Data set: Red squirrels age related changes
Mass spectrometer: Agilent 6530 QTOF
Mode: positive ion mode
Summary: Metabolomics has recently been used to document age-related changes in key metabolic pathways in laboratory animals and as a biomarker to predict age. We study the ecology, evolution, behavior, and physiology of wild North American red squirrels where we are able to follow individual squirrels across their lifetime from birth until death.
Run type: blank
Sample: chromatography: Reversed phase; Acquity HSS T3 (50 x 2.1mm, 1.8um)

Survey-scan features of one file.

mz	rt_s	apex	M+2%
780.563	1521	4.7e3	-
853.722	1521	4.2e3	-
927.736	1521	4.1e3	-
822.613	1521	3.4e3	-
819.620	1522	1.6e4	-
173.962	1522	7.1e3	-
895.708	1522	3.5e3	-
133.930	1522	3.3e3	-
603.301	1522	3.2e3	-
776.563	1522	2.2e4	16
663.497	1522	1.2e4	-
800.605	1523	3.8e3	-
563.465	1523	5.3e3	-
619.295	1524	1.0e4	-
392.781	1524	5.2e3	-
892.559	1524	4.2e3	51
896.566	1525	3.3e3	-
798.629	1525	8.6e3	-
841.075	1525	4.2e3	-
433.772	1525	3.2e3	-
831.588	1526	1.1e4	-
506.362	1526	1.0e4	8
434.773	1526	5.1e3	-
833.088	1526	3.3e3	-
363.183	1526	5.9e3	40
823.600	1526	3.3e3	-
447.283	1526	3.1e3	-
805.599	1527	4.5e3	-
437.785	1528	3.1e3	-
858.599	1528	1.6e4	-
805.095	1528	3.7e3	-
816.591	1529	2.1e4	-
399.296	1530	1.3e4	-
617.514	1530	5.3e3	19
634.539	1530	4.0e3	-
599.504	1530	3.5e3	-
663.468	1531	6.1e3	-
395.757	1531	5.7e3	-
854.562	1531	4.3e3	-
685.440	1532	9.1e3	17
